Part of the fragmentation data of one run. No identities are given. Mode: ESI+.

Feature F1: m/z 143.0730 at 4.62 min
strong (>30%): 143.0734 120.0241
medium (5-30%): 69.0344 125.0236 130.8345

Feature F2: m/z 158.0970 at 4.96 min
strong (>30%): 125.0029 158.0968 97.0083 106.9926
medium (5-30%): 78.9978 148.0190 55.9354 130.0083 141.0186 120.0241
weak (<5%): 95.0862 130.0654

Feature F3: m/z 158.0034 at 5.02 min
strong (>30%): 125.0029 97.0083 106.9925
medium (5-30%): 78.9978 148.0187 130.0082
weak (<5%): 55.9353 130.0654 112.1122

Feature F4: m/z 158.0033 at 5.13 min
strong (>30%): 125.0029 97.0083 106.9925
medium (5-30%): 78.9979 148.0189 130.0086
weak (<5%): 120.0239 55.9353

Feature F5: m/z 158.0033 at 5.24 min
strong (>30%): 125.0029 97.0083 106.9925
medium (5-30%): 78.9978 148.0190 86.0973 130.0084
weak (<5%): 120.0240 55.9352

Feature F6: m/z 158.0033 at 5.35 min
strong (>30%): 125.0030 97.0083 106.9925
medium (5-30%): 78.9979 148.0188 130.0081 120.0242
weak (<5%): 55.9352 58.0661

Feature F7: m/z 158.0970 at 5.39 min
strong (>30%): 158.0966 125.0029 97.0083 106.9925
medium (5-30%): 78.9978 148.0186 141.0182
weak (<5%): 132.0807 130.0084 120.0239 130.0653 95.0863

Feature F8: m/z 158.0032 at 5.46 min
strong (>30%): 125.0029 97.0083 106.9925
medium (5-30%): 78.9978 148.0187 130.0083
weak (<5%): 130.0655 120.0239 141.0186

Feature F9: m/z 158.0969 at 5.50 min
strong (>30%): 158.0967 125.0029 97.0083 106.9925
medium (5-30%): 78.9978 148.0186 130.0081 120.0241 141.0186
weak (<5%): 55.9353 117.9601

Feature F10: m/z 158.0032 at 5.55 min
strong (>30%): 125.0029 97.0083 106.9925
medium (5-30%): 78.9979 148.0188 130.0080 120.0240
weak (<5%): 158.0029

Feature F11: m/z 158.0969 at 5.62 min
strong (>30%): 158.0967 125.0029 97.0083 106.9926
medium (5-30%): 78.9979 148.0188 130.0084 120.0242 141.0185
weak (<5%): 117.9600

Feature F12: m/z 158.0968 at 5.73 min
strong (>30%): 158.0967 125.0029 97.0083 106.9925
medium (5-30%): 78.9978 148.0189 130.0084 141.0186
weak (<5%): 55.9353 120.0234 112.0761 117.9597

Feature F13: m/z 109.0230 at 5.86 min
strong (>30%): 67.0550
medium (5-30%): 81.0707

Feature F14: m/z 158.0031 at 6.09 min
strong (>30%): 125.0029 97.0082 106.9925
medium (5-30%): 78.9978 148.0187 130.0090
weak (<5%): 120.0241 158.0035

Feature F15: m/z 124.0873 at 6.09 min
strong (>30%): 124.0874 112.0398
medium (5-30%): 96.0453 50.9708

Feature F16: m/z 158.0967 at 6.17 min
strong (>30%): 158.0967 125.0028 97.0083 106.9925
medium (5-30%): 78.9979 148.0187 130.0084 120.0239
weak (<5%): 141.0186 67.9075 55.9352

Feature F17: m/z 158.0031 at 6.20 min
strong (>30%): 125.0029 97.0082 106.9924
medium (5-30%): 78.9977 130.0084 148.0186 120.0241
weak (<5%): 141.0186 95.0863

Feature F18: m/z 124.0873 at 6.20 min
strong (>30%): 124.0873 112.0399
medium (5-30%): 96.0452 70.0123 68.0503

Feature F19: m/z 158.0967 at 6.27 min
strong (>30%): 158.0967 125.0029 97.0083 106.9925
medium (5-30%): 78.9978 148.0186 130.0081 120.0239
weak (<5%): 67.9063 141.0185 95.0863

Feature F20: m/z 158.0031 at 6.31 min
strong (>30%): 125.0029 97.0083 106.9925
medium (5-30%): 78.9978 148.0188 130.0086 120.0241
weak (<5%): 141.0185

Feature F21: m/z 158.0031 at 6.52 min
strong (>30%): 125.0029 97.0083 106.9925
medium (5-30%): 78.9977 148.0187 130.0080 120.0239
weak (<5%): 158.0033 141.0185

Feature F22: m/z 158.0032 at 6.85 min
strong (>30%): 125.0029 97.0082 106.9925
medium (5-30%): 78.9977 148.0184 130.0083 120.0238

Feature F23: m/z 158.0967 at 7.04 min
strong (>30%): 158.0967 125.0029 97.0082 106.9925
medium (5-30%): 148.0186 78.9978 130.0083 120.0241 141.0184

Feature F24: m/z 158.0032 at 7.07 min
strong (>30%): 125.0029 97.0083 106.9925
medium (5-30%): 148.0188 78.9977 130.0082 120.0239
weak (<5%): 141.0189

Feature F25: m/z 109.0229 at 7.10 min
strong (>30%): 67.0551 81.0708

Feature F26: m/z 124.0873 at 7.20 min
strong (>30%): 124.0873 112.0396
medium (5-30%): 96.0450

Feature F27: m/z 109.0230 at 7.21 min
strong (>30%): 67.0550 68.0503
medium (5-30%): 97.9674

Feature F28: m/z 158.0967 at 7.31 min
strong (>30%): 158.0967 125.0029 97.0082 106.9924
medium (5-30%): 148.0185 78.9978 130.0084 120.0241
weak (<5%): 141.0184 55.9352 88.0763

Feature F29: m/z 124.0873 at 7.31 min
strong (>30%): 124.0873 112.0401
medium (5-30%): 96.0451 68.9707 92.9888

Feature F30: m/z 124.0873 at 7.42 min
strong (>30%): 124.0873 112.0398
medium (5-30%): 96.0451

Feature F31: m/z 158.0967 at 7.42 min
strong (>30%): 158.0967 125.0029 97.0083 106.9925
medium (5-30%): 78.9977 148.0187 130.0082 120.0240 141.0184
weak (<5%): 55.9352

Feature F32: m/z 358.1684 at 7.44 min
strong (>30%): 130.0502 84.0451 56.0504

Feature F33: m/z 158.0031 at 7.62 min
strong (>30%): 125.0029 97.0083 106.9924
medium (5-30%): 148.0188 78.9977 130.0083 120.0241
weak (<5%): 141.0190 112.0761 158.0035 57.0708

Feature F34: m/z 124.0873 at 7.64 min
strong (>30%): 124.0874 112.0400
medium (5-30%): 96.0452

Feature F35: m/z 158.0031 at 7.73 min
strong (>30%): 125.0029 97.0083 106.9926
medium (5-30%): 148.0186 130.0084 78.9978 120.0239
weak (<5%): 57.0707 141.0184

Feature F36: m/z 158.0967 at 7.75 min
strong (>30%): 158.0967 125.0029 97.0083 106.9925
medium (5-30%): 148.0186 78.9978 130.0083 120.0240
weak (<5%): 141.0186 55.9352 102.0921 117.9604 57.0708

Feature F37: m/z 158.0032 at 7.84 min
strong (>30%): 125.0029 97.0082 106.9925
medium (5-30%): 78.9978 148.0188 120.0242 130.0083 141.0183
weak (<5%): 158.0034

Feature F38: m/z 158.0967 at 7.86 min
strong (>30%): 158.0967 125.0029 97.0082 106.9926
medium (5-30%): 148.0186 78.9978 130.0081 141.0186 120.0242
weak (<5%): 55.9353 112.1122 76.9337 56.0504

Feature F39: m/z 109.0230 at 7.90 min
strong (>30%): 67.0552 81.0707 68.0503 71.9410

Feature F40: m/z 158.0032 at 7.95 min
strong (>30%): 125.0029 97.0083 106.9925
medium (5-30%): 78.9979 148.0189 130.0085 120.0245

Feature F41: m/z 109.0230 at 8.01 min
strong (>30%): 67.0550 68.0503 81.0705

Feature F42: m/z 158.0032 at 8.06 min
strong (>30%): 125.0029 97.0082 106.9925
medium (5-30%): 148.0186 78.9978 130.0082 120.0241
weak (<5%): 112.0758 95.0862

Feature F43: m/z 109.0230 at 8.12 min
strong (>30%): 67.0551 68.0502

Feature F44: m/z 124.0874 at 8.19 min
strong (>30%): 124.0875
medium (5-30%): 112.0402 96.0452 101.1011 103.8632

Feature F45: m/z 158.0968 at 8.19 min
strong (>30%): 158.0968 125.0030 97.0083 106.9925
medium (5-30%): 148.0190 78.9979 130.0084 141.0186 120.0241
weak (<5%): 68.0939 55.9352

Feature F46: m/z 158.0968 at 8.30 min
strong (>30%): 158.0968 125.0029 97.0083 106.9925
medium (5-30%): 148.0190 130.0086 78.9978 120.0241 141.0186
weak (<5%): 55.9353 112.1130 68.9697

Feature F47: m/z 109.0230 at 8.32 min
strong (>30%): 67.0552 68.0501 81.0707 90.9487

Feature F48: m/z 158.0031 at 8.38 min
strong (>30%): 125.0029 97.0083 106.9925
medium (5-30%): 148.0186 78.9979 130.0081 120.0241 55.9354
weak (<5%): 141.0183 158.0031 68.8953

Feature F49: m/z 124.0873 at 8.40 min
strong (>30%): 124.0873 112.0397
medium (5-30%): 96.0452 57.0871

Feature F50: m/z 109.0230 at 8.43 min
strong (>30%): 67.0551 81.0706 72.9377 106.9874 68.0504 87.0047

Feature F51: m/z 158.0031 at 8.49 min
strong (>30%): 125.0029 97.0083 106.9925
medium (5-30%): 148.0183 78.9979 130.0081 120.0240 141.0186
weak (<5%): 68.8965 158.0037

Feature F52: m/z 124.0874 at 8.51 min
strong (>30%): 124.0872 112.0401
medium (5-30%): 96.0450 79.9549

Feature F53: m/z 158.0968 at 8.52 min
strong (>30%): 158.0968 125.0030 97.0083 106.9926
medium (5-30%): 148.0187 78.9978 130.0084 120.0240 141.0185
weak (<5%): 55.9353 58.0660 112.0763 76.9339 95.0862

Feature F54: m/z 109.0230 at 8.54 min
strong (>30%): 67.0552 68.0503 87.0047 81.0706 72.9378 52.9157 71.9413 51.9235

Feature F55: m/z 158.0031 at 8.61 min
strong (>30%): 125.0030 97.0083 106.9926
medium (5-30%): 148.0188 130.0081 78.9979 120.0240 141.0186
weak (<5%): 55.9354 158.0035

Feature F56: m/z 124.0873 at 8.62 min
strong (>30%): 124.0875 112.0401
medium (5-30%): 96.0450 67.0481

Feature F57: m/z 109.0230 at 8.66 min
strong (>30%): 67.0551 68.0503 81.0708 68.9185 72.9378

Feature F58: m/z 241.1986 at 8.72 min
strong (>30%): 93.0374
medium (5-30%): 75.0270 241.1988 116.0531 200.2021
weak (<5%): 55.0551 81.0706 69.0708 95.0863 97.0948 62.9906

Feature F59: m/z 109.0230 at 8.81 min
strong (>30%): 67.0552 68.0504 88.1001 78.9562

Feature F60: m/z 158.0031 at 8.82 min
strong (>30%): 125.0029 97.0082 106.9925
medium (5-30%): 130.0084 148.0186 78.9979 120.0242 55.9353
weak (<5%): 141.0182 58.0660

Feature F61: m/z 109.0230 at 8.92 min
strong (>30%): 67.0550 68.0504 72.9382 81.0708 66.9070 85.0333 77.0127

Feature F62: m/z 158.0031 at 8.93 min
strong (>30%): 125.0029 97.0083 106.9925
medium (5-30%): 148.0189 130.0085 78.9977 120.0240
weak (<5%): 141.0184 55.9352

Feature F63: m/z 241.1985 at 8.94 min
strong (>30%): 93.0373 75.0269
medium (5-30%): 241.1991 116.0530 200.2017 115.0578
weak (<5%): 55.0553 95.0866 69.1009

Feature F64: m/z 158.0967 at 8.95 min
strong (>30%): 158.0967 125.0029 97.0082
medium (5-30%): 106.9925 148.0187 78.9979 120.0240 130.0084
weak (<5%): 141.0186 55.9351 112.0759

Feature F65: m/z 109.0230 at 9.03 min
strong (>30%): 68.0503 81.0708 72.9379 67.0552 105.0858

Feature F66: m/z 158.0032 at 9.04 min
strong (>30%): 125.0029 97.0082 106.9925
medium (5-30%): 148.0188 78.9979 130.0083 120.0242 141.0186
weak (<5%): 55.9354

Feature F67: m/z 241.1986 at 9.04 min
strong (>30%): 93.0373 75.0269
medium (5-30%): 241.1988 116.0528 200.2010
weak (<5%): 57.0707 81.0706 167.7993 71.9287

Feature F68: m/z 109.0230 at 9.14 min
strong (>30%): 67.0551 68.0503 87.0045 81.0707
medium (5-30%): 83.8687

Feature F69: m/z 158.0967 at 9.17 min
strong (>30%): 158.0967 125.0029 97.0082
medium (5-30%): 106.9925 148.0185 78.9980 130.0083 141.0180 120.0240
weak (<5%): 55.9352 95.0864

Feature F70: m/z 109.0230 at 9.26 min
strong (>30%): 67.0552 68.0505 87.0047 81.0710 72.9381 95.9440

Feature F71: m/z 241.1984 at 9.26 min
strong (>30%): 93.0374 75.0269
medium (5-30%): 116.0530 241.1985 115.0581 200.2013
weak (<5%): 67.0552 62.9903

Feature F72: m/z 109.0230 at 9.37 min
strong (>30%): 68.0503 67.0549 60.0689 81.0711

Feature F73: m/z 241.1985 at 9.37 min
strong (>30%): 93.0374 75.0269
medium (5-30%): 241.1983 116.0531
weak (<5%): 62.9906 55.0551 200.2016

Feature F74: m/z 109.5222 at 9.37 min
strong (>30%): 72.9380 87.0047 60.2690 63.1475

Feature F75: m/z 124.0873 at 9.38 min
strong (>30%): 124.0873
medium (5-30%): 112.0399 96.0451 82.1106

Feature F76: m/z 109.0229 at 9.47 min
strong (>30%): 67.0550 68.0502 72.9379 87.0042 81.0707 51.9817 79.8732

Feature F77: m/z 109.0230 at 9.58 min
strong (>30%): 67.0551 68.0503 72.9381
medium (5-30%): 57.0697 94.0331

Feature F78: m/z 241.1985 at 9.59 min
strong (>30%): 93.0373 75.0268
medium (5-30%): 241.1987 116.0531
weak (<5%): 55.0551 57.0709 69.0706 81.0705 61.0114 97.1011

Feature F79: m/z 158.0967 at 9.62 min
strong (>30%): 158.0968 125.0029 97.0083
medium (5-30%): 106.9925 148.0188 130.0083 78.9978 141.0187 120.0241
weak (<5%): 55.9352 117.9600 112.0758

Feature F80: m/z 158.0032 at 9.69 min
strong (>30%): 125.0029 97.0083 106.9925
medium (5-30%): 130.0079 148.0190 78.9977 120.0241 158.0034
weak (<5%): 112.0767 95.0861 117.9601 102.0923 55.9354 58.0659

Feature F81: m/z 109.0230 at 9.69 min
strong (>30%): 67.0551 72.9379 68.0503 87.0047 90.9486 81.0707 71.9410

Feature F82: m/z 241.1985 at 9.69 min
strong (>30%): 93.0373 75.0269
medium (5-30%): 241.1982 116.0532 115.0577
weak (<5%): 69.0705 57.0709 200.2010

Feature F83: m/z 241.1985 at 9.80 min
strong (>30%): 93.0373 75.0269
medium (5-30%): 241.1989 116.0530
weak (<5%): 115.0583 55.0554 81.0710 200.2017

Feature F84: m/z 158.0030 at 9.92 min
strong (>30%): 125.0029 97.0083 106.9925
medium (5-30%): 148.0186 78.9978 130.0084 141.0182 120.0243
weak (<5%): 55.9352 130.0654 58.0659 158.0029

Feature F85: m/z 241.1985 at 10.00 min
strong (>30%): 93.0373 75.0268
medium (5-30%): 241.1985 116.0532
weak (<5%): 115.0577 69.0711

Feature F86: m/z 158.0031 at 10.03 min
strong (>30%): 125.0029 97.0082 106.9925
medium (5-30%): 148.0190 130.0083 78.9977 120.0240 141.0185
weak (<5%): 55.9354 95.0865 53.0395 112.0762 130.0657

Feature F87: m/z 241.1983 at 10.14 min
strong (>30%): 93.0373 75.0269
medium (5-30%): 241.1990 116.0532 200.2015
weak (<5%): 62.9906

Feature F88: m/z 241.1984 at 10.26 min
strong (>30%): 93.0373 75.0269
medium (5-30%): 241.1982 116.0530 115.0577
weak (<5%): 200.2016 67.0552

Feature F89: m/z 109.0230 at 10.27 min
strong (>30%): 67.0549 72.9380 87.0049 68.0501 81.0706
medium (5-30%): 75.8903

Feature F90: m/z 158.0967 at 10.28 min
strong (>30%): 158.0967 125.0029 97.0083
medium (5-30%): 106.9925 148.0189 130.0084 78.9977 141.0185 120.0239
weak (<5%): 55.9352 72.0450 58.0661 117.9597 113.0239

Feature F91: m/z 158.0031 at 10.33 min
strong (>30%): 125.0030 97.0083 106.9924
medium (5-30%): 148.0188 78.9979 130.0083 120.0239 55.9353 141.0183
weak (<5%): 117.9601 158.0031 58.0659 60.9875 112.1130

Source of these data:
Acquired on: Q Exactive
Run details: run type: pooled QC
Project: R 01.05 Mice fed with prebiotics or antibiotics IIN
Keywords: Mice serum, antibiotics, prebiotics
Accession: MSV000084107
